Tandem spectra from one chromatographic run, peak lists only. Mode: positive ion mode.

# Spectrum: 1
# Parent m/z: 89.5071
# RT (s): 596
ProductMz | norm. int.
--- | ---
77.9991 | 12
86.0090 | 3
87.0039 | 100
END

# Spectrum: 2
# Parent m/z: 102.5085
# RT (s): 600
ProductMz | norm. int.
--- | ---
88.0252 | 72
88.1210 | 33
91.0011 | 100
91.9965 | 15
100.0059 | 60
END

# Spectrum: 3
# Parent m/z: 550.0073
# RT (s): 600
ProductMz | norm. int.
--- | ---
94.0766 | 17
115.9589 | 25
170.9863 | 13
226.8687 | 12
250.9090 | 12
276.9776 | 12
313.8005 | 12
325.1577 | 15
360.8030 | 13
361.3084 | 12
409.7596 | 17
436.8270 | 13
439.2557 | 15
447.0982 | 12
453.7572 | 16
463.2896 | 16
507.0882 | 13
517.9684 | 13
520.5538 | 13
526.5003 | 13
526.9957 | 100
527.4902 | 36
END

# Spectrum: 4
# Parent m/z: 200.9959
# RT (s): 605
ProductMz | norm. int.
--- | ---
101.9655 | 31
112.9713 | 11
115.9762 | 13
118.9412 | 10
131.9735 | 19
133.9868 | 11
134.0721 | 11
136.9560 | 11
141.9698 | 14
146.9792 | 11
148.9788 | 18
149.9867 | 18
150.9555 | 25
159.9397 | 11
159.9715 | 94
160.9782 | 19
176.9591 | 11
177.9775 | 100
178.9736 | 11
182.9609 | 10
192.9624 | 11
195.9775 | 13
END

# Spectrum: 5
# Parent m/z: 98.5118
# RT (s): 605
ProductMz | norm. int.
--- | ---
77.9986 | 14
86.0068 | 6
87.0042 | 100
88.0040 | 4
90.0079 | 3
96.0094 | 68
END

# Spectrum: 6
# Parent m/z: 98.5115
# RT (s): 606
ProductMz | norm. int.
--- | ---
77.9968 | 13
82.9960 | 3
86.0085 | 4
87.0040 | 100
87.0599 | 5
87.1008 | 3
88.0021 | 4
90.9480 | 10
95.0064 | 6
96.0085 | 70
97.0086 | 10
END

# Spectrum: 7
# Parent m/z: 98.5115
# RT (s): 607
ProductMz | norm. int.
--- | ---
77.0013 | 3
87.0037 | 100
87.0635 | 3
88.0048 | 6
90.9479 | 7
96.0087 | 90
97.0089 | 3
END

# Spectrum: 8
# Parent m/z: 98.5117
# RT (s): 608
ProductMz | norm. int.
--- | ---
77.0000 | 4
77.9975 | 5
87.0042 | 100
88.0050 | 5
89.0040 | 5
90.9446 | 9
90.9631 | 4
96.0085 | 95
96.1258 | 4
97.0084 | 8
END

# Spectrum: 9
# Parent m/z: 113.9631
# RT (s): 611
ProductMz | norm. int.
--- | ---
81.9952 | 1
89.9643 | 1
90.9470 | 20
90.9999 | 18
91.9991 | 9
99.0096 | 3
100.0046 | 5
100.9421 | 6
103.0095 | 7
106.9525 | 1
108.9402 | 1
108.9572 | 3
109.0103 | 2
110.9687 | 1
113.9631 | 100
END

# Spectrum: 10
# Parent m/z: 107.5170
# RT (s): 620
ProductMz | norm. int.
--- | ---
85.0077 | 46
87.0035 | 56
95.0116 | 100
98.9408 | 38
END

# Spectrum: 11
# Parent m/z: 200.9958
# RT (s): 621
ProductMz | norm. int.
--- | ---
99.9480 | 10
101.9633 | 9
115.9787 | 25
118.9414 | 8
131.9745 | 19
133.9883 | 8
136.9548 | 10
148.9639 | 14
149.9836 | 9
157.9704 | 9
158.9433 | 8
159.9462 | 12
159.9671 | 70
160.9725 | 10
176.9580 | 14
177.9394 | 10
177.9792 | 100
178.9842 | 23
195.9607 | 20
195.9898 | 19
196.9654 | 9
200.9958 | 8
END

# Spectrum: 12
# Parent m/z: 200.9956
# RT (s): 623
ProductMz | norm. int.
--- | ---
115.9789 | 14
116.9813 | 6
118.9585 | 5
131.9717 | 43
132.9683 | 14
135.9918 | 5
145.9745 | 5
148.9730 | 7
149.9845 | 15
150.9601 | 9
158.9653 | 5
159.9324 | 14
159.9714 | 40
168.1083 | 6
173.9921 | 8
176.9833 | 9
177.0565 | 5
177.9517 | 10
177.9790 | 100
178.9608 | 7
182.9637 | 8
196.9683 | 11
END

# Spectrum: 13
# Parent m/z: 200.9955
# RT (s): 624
ProductMz | norm. int.
--- | ---
89.9644 | 23
97.0639 | 13
99.9722 | 11
115.9745 | 9
115.9926 | 10
118.9370 | 15
127.9642 | 9
131.9740 | 37
132.9698 | 12
133.9491 | 9
135.9449 | 10
135.9946 | 9
150.9505 | 16
158.9627 | 12
159.9445 | 17
159.9676 | 70
160.9707 | 25
166.9903 | 13
176.9592 | 21
177.9511 | 15
177.9814 | 100
197.0132 | 10
END

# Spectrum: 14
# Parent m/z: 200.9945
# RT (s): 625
ProductMz | norm. int.
--- | ---
103.0383 | 6
106.9416 | 5
113.9644 | 11
115.9794 | 21
118.9444 | 5
125.9608 | 11
129.9500 | 7
130.9622 | 6
131.9740 | 11
132.9798 | 5
136.9528 | 5
146.9635 | 5
149.9888 | 20
158.9631 | 7
159.9687 | 39
160.9227 | 6
167.9939 | 5
176.9673 | 8
177.9801 | 100
178.9819 | 6
195.9526 | 9
195.9909 | 8
END

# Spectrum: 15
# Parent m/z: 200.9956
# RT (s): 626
ProductMz | norm. int.
--- | ---
115.9762 | 35
117.9232 | 10
118.9471 | 11
128.9290 | 6
130.9402 | 7
130.9707 | 8
131.9715 | 19
132.9466 | 12
133.9881 | 6
149.9858 | 16
150.9581 | 10
159.9480 | 9
159.9677 | 43
160.9249 | 6
160.9690 | 14
161.9279 | 9
161.9467 | 14
177.0515 | 7
177.9541 | 7
177.9804 | 100
178.9810 | 7
194.9771 | 8
END

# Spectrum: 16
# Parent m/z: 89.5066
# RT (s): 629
ProductMz | norm. int.
--- | ---
77.9991 | 7
86.0065 | 13
87.0037 | 100
END

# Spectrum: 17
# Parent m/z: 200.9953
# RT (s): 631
ProductMz | norm. int.
--- | ---
115.9791 | 19
116.9884 | 8
117.9206 | 10
128.9514 | 9
131.9736 | 22
133.9881 | 13
141.9574 | 11
149.9839 | 10
150.9586 | 15
155.9736 | 8
159.9303 | 12
159.9678 | 79
160.9683 | 7
173.9810 | 12
176.0003 | 7
176.9780 | 13
177.9520 | 7
177.9793 | 100
178.9759 | 13
179.0054 | 8
194.9538 | 8
195.9650 | 8
END

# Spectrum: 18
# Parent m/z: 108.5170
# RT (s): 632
ProductMz | norm. int.
--- | ---
77.0018 | 4
77.9977 | 19
86.0053 | 16
87.0038 | 100
90.9478 | 5
95.0108 | 21
96.0079 | 34
98.0145 | 9
98.1200 | 4
98.9495 | 14
105.0132 | 9
END

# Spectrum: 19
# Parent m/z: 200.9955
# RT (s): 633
ProductMz | norm. int.
--- | ---
89.9602 | 5
102.9479 | 7
114.9588 | 9
115.9775 | 6
117.9256 | 7
120.9543 | 5
130.9654 | 4
131.9718 | 19
133.9906 | 8
136.9496 | 4
148.9746 | 13
151.9867 | 5
155.9731 | 5
159.9326 | 5
159.9671 | 55
176.9568 | 12
177.9300 | 6
177.9453 | 5
177.9796 | 100
178.0488 | 5
178.9509 | 5
178.9707 | 6
END

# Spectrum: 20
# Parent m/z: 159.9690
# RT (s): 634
ProductMz | norm. int.
--- | ---
112.9528 | 29
114.9866 | 44
115.9776 | 29
117.9196 | 71
118.9583 | 30
120.9527 | 38
121.9668 | 44
129.9586 | 45
130.9684 | 28
131.9718 | 73
132.9455 | 55
133.9585 | 29
133.9935 | 35
135.9693 | 52
146.0326 | 52
147.9642 | 34
148.9706 | 32
149.9847 | 60
150.9593 | 59
153.9595 | 30
154.9584 | 28
159.9714 | 100
END

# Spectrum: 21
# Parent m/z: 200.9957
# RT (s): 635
ProductMz | norm. int.
--- | ---
102.9478 | 8
115.9765 | 19
118.9237 | 6
129.9332 | 5
130.9672 | 7
131.9756 | 15
145.9647 | 6
150.9612 | 9
154.9590 | 8
155.9659 | 5
158.9802 | 8
159.9692 | 47
160.9270 | 6
160.9674 | 9
161.9315 | 12
176.9611 | 14
176.9865 | 6
177.8379 | 6
177.9526 | 18
177.9798 | 100
178.9606 | 8
179.9787 | 9
END

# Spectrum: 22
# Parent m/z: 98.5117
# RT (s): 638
ProductMz | norm. int.
--- | ---
77.9983 | 5
82.9986 | 7
86.0049 | 3
87.0046 | 100
90.9480 | 5
95.0128 | 5
96.0080 | 34
END

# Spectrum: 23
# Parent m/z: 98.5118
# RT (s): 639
ProductMz | norm. int.
--- | ---
77.0000 | 11
77.9974 | 9
86.0073 | 5
87.0038 | 80
88.9509 | 5
92.0019 | 9
96.0093 | 100
97.0087 | 14
END

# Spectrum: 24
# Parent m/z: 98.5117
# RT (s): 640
ProductMz | norm. int.
--- | ---
75.0500 | 4
77.0003 | 8
77.9998 | 31
86.0072 | 6
87.0042 | 100
87.9691 | 5
89.9380 | 4
95.0121 | 6
96.0083 | 85
96.0469 | 10
96.1328 | 4
97.0101 | 15
END

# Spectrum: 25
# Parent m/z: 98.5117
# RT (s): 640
ProductMz | norm. int.
--- | ---
77.0009 | 7
77.9997 | 4
86.0064 | 3
87.0034 | 51
88.0028 | 4
90.9485 | 12
96.0091 | 100
97.0109 | 8
END

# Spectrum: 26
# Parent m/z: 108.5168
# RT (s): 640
ProductMz | norm. int.
--- | ---
77.9977 | 13
80.9394 | 21
86.0055 | 13
87.0028 | 100
88.0035 | 8
88.9532 | 4
90.9017 | 4
95.0119 | 12
96.0099 | 47
96.0573 | 9
98.0126 | 13
98.9472 | 11
99.0140 | 6
99.9473 | 10
105.0126 | 7
107.0134 | 3
END

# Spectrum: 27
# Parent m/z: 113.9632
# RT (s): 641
ProductMz | norm. int.
--- | ---
82.9933 | 4
89.9505 | 5
90.9468 | 60
91.0012 | 23
91.1137 | 5
91.9987 | 8
99.0046 | 4
100.0027 | 5
100.9412 | 10
103.0068 | 3
104.0059 | 10
107.9571 | 3
108.9573 | 9
113.9633 | 100
END

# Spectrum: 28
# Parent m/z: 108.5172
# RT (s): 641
ProductMz | norm. int.
--- | ---
77.9988 | 7
86.0073 | 15
87.0037 | 100
95.0109 | 19
96.0096 | 55
97.9639 | 4
98.0137 | 26
98.9485 | 15
103.1071 | 5
104.0350 | 3
105.0117 | 15
END

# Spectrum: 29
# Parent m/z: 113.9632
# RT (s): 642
ProductMz | norm. int.
--- | ---
89.9471 | 2
89.9655 | 2
90.9480 | 40
91.0005 | 29
91.9459 | 3
91.9985 | 12
99.0026 | 5
100.0060 | 12
100.9433 | 21
101.9389 | 2
104.0077 | 5
105.9304 | 2
108.9361 | 3
108.9567 | 11
113.9625 | 100
END

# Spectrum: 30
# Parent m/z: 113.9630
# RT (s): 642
ProductMz | norm. int.
--- | ---
83.0621 | 2
87.9888 | 3
89.9514 | 3
90.0032 | 2
90.9481 | 23
91.0013 | 25
92.0023 | 5
95.0019 | 2
98.9656 | 3
99.0073 | 3
100.0053 | 17
100.9413 | 5
101.0074 | 4
102.0126 | 3
103.0084 | 8
104.0079 | 7
108.9591 | 6
112.0124 | 2
113.9632 | 100
END

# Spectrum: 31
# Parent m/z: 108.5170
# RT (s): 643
ProductMz | norm. int.
--- | ---
77.0037 | 9
78.0041 | 12
80.9394 | 13
82.9948 | 6
86.0054 | 6
87.0040 | 100
88.0032 | 4
90.9033 | 4
90.9450 | 7
96.0085 | 53
98.0147 | 11
END

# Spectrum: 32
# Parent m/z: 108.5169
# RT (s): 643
ProductMz | norm. int.
--- | ---
77.0001 | 4
77.9966 | 6
80.9392 | 20
86.0065 | 6
87.0037 | 100
96.0092 | 48
97.0090 | 5
98.0124 | 13
98.9494 | 5
99.9471 | 3
105.0165 | 4
107.0130 | 5
END

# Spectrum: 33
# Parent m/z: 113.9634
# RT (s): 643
ProductMz | norm. int.
--- | ---
82.9952 | 5
89.9531 | 7
90.9466 | 61
91.0006 | 48
91.9481 | 3
91.9973 | 14
92.9990 | 4
98.0083 | 5
99.0063 | 5
100.0048 | 5
100.9429 | 15
101.1191 | 2
102.9543 | 4
103.0019 | 2
105.9343 | 3
108.9316 | 6
108.9551 | 9
110.0096 | 3
111.0161 | 6
113.9630 | 100
END

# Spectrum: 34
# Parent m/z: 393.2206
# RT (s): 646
ProductMz | norm. int.
--- | ---
165.0325 | 13
167.0350 | 14
173.0129 | 18
178.9771 | 20
241.0806 | 13
257.0731 | 14
285.1149 | 17
310.9274 | 17
311.1640 | 28
327.1250 | 15
327.1741 | 33
328.1637 | 19
329.1874 | 29
330.1797 | 38
331.1760 | 33
347.1915 | 100
348.1923 | 25
365.2041 | 18
367.2010 | 17
370.2041 | 40
372.2017 | 17
389.2029 | 14
END

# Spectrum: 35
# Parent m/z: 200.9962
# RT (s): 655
ProductMz | norm. int.
--- | ---
90.9363 | 5
112.9663 | 7
114.9624 | 10
115.9794 | 10
118.9438 | 10
119.9789 | 7
125.9626 | 7
128.9521 | 5
130.9659 | 7
131.9731 | 14
159.9327 | 8
159.9685 | 40
160.9578 | 7
161.9257 | 6
175.9932 | 7
176.9367 | 5
176.9670 | 11
177.9437 | 14
177.9801 | 100
178.9644 | 16
179.9822 | 6
195.9593 | 7
END

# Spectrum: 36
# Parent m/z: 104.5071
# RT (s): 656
ProductMz | norm. int.
--- | ---
91.9986 | 40
101.0063 | 58
101.5068 | 40
102.0051 | 100
102.5066 | 48
END

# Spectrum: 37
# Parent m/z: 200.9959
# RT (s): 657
ProductMz | norm. int.
--- | ---
89.9625 | 19
102.9450 | 8
107.9720 | 8
114.9564 | 8
115.9805 | 17
117.9171 | 14
118.9450 | 8
125.9717 | 9
128.9545 | 18
131.9747 | 14
159.9315 | 10
159.9687 | 56
160.9244 | 22
160.9436 | 9
160.9680 | 10
165.9829 | 8
168.9936 | 13
172.9990 | 9
176.9801 | 12
177.9784 | 100
179.0014 | 17
179.9854 | 11
END

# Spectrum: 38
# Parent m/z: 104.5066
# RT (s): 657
ProductMz | norm. int.
--- | ---
92.9991 | 24
94.4994 | 28
101.0042 | 100
104.5040 | 65
END

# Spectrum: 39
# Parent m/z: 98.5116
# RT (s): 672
ProductMz | norm. int.
--- | ---
80.9363 | 4
87.0035 | 100
87.0420 | 7
90.9455 | 11
96.0072 | 70
97.0088 | 27
END

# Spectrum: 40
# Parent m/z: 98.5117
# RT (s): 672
ProductMz | norm. int.
--- | ---
80.9370 | 9
87.0033 | 68
87.0898 | 8
96.0076 | 100
97.0104 | 53
END

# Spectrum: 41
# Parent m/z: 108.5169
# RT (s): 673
ProductMz | norm. int.
--- | ---
77.9990 | 13
80.9382 | 45
81.9989 | 11
86.0012 | 5
87.0039 | 100
89.9405 | 9
90.9042 | 9
96.0094 | 91
98.0126 | 21
98.9493 | 34
99.0123 | 26
END

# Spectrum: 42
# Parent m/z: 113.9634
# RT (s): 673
ProductMz | norm. int.
--- | ---
90.9486 | 34
91.0013 | 100
92.0040 | 13
100.0071 | 41
100.9436 | 8
103.0099 | 24
104.0061 | 34
108.0119 | 11
108.9608 | 10
113.9611 | 97
END

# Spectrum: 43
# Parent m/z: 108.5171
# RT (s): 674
ProductMz | norm. int.
--- | ---
80.9387 | 53
86.0065 | 8
87.0034 | 100
89.9661 | 7
95.0103 | 36
96.0090 | 23
98.0131 | 14
98.9532 | 30
END

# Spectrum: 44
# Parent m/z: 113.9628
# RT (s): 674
ProductMz | norm. int.
--- | ---
90.9403 | 10
91.0016 | 61
91.9988 | 68
100.0057 | 22
100.9446 | 12
101.0053 | 22
103.0081 | 16
108.0129 | 13
108.9586 | 9
113.9627 | 100
END

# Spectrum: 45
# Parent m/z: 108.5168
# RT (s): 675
ProductMz | norm. int.
--- | ---
80.9408 | 43
87.0042 | 81
96.0103 | 64
96.9995 | 34
98.0128 | 90
98.9506 | 100
END

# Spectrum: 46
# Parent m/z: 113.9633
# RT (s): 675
ProductMz | norm. int.
--- | ---
90.0005 | 21
90.9469 | 39
91.0009 | 55
91.9994 | 17
94.0102 | 23
99.9949 | 16
100.9391 | 9
102.0079 | 30
103.0075 | 45
106.0020 | 8
108.9572 | 13
113.9631 | 100
END

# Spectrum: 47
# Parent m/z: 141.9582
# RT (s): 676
ProductMz | norm. int.
--- | ---
90.9483 | 4
118.9046 | 4
121.9647 | 100
123.9693 | 5
127.0211 | 5
127.9649 | 5
131.0271 | 4
131.9602 | 15
END

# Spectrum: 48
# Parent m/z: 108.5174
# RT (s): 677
ProductMz | norm. int.
--- | ---
80.9383 | 13
86.0042 | 9
87.0046 | 100
90.9006 | 5
96.0094 | 9
98.0121 | 37
98.9501 | 12
106.0306 | 11
END

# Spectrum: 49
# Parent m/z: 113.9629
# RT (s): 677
ProductMz | norm. int.
--- | ---
89.9991 | 12
90.9504 | 20
91.0011 | 32
91.9981 | 36
100.9440 | 30
104.0061 | 8
107.9748 | 8
113.9626 | 100
END

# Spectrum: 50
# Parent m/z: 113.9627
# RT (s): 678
ProductMz | norm. int.
--- | ---
90.9475 | 36
91.0010 | 100
92.1191 | 13
93.9544 | 4
99.9881 | 8
100.0076 | 6
101.0036 | 10
103.0083 | 16
104.0127 | 8
108.9563 | 8
112.0104 | 8
113.9630 | 78
END

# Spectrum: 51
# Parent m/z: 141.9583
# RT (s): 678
ProductMz | norm. int.
--- | ---
90.9460 | 4
102.8931 | 5
111.9684 | 4
121.9657 | 100
122.9694 | 3
124.9631 | 4
127.9416 | 3
131.9413 | 4
131.9599 | 27
END

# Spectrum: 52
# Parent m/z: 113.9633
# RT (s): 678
ProductMz | norm. int.
--- | ---
81.9948 | 20
90.9442 | 27
91.0017 | 83
91.9521 | 7
91.9984 | 12
95.0032 | 11
99.0092 | 9
100.0051 | 20
101.0064 | 11
102.0210 | 12
103.0105 | 30
104.0085 | 9
107.9752 | 9
108.9570 | 7
113.9647 | 100
END

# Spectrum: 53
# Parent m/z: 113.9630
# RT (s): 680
ProductMz | norm. int.
--- | ---
83.0595 | 16
86.9939 | 25
89.9479 | 14
89.9656 | 16
90.9446 | 41
91.0012 | 100
94.0073 | 18
99.0080 | 19
100.0057 | 33
100.9429 | 14
102.9315 | 14
103.0074 | 39
103.9460 | 10
104.0069 | 20
108.0073 | 20
113.9623 | 84
END

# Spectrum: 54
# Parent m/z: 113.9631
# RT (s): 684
ProductMz | norm. int.
--- | ---
90.9355 | 13
90.9460 | 18
90.9895 | 25
91.0001 | 30
91.9985 | 61
99.0070 | 23
100.0053 | 62
103.0096 | 29
108.0121 | 9
113.9623 | 100
END

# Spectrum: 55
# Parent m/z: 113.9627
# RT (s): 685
ProductMz | norm. int.
--- | ---
90.9560 | 13
90.9696 | 6
91.0011 | 18
91.9976 | 19
92.9457 | 12
99.0059 | 17
99.9457 | 11
100.0068 | 33
101.0023 | 25
103.0163 | 15
104.0103 | 15
108.9570 | 10
113.9648 | 100
END

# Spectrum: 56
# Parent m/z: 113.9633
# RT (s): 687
ProductMz | norm. int.
--- | ---
85.8920 | 25
86.9918 | 17
89.9572 | 29
90.9475 | 17
91.0017 | 100
91.9992 | 82
98.9774 | 21
100.0076 | 27
100.9420 | 25
101.0011 | 25
103.0093 | 25
104.9569 | 26
112.0152 | 20
113.9640 | 89
END

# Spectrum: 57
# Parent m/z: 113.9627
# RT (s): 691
ProductMz | norm. int.
--- | ---
90.9482 | 21
91.0000 | 100
92.0008 | 20
99.9494 | 32
100.0039 | 69
101.0037 | 16
103.0098 | 51
104.0067 | 78
113.9637 | 72
END

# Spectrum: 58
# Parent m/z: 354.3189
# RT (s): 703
ProductMz | norm. int.
--- | ---
99.1172 | 8
117.0633 | 6
131.0911 | 8
145.0966 | 9
147.0965 | 9
175.1451 | 8
216.0262 | 7
245.0500 | 7
245.2302 | 8
258.9969 | 6
260.0274 | 10
293.0645 | 7
296.1159 | 8
305.9704 | 8
308.9018 | 8
313.0056 | 6
313.2905 | 20
331.3045 | 100
332.3004 | 15
333.9178 | 7
352.3220 | 10
354.3160 | 72
END

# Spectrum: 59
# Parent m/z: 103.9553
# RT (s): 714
ProductMz | norm. int.
--- | ---
74.9441 | 87
92.0003 | 100
END

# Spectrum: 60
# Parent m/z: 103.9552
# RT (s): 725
ProductMz | norm. int.
--- | ---
81.0238 | 95
91.5040 | 100
END

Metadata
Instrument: maXis 4G
Sample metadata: run type: pooled QC
Title: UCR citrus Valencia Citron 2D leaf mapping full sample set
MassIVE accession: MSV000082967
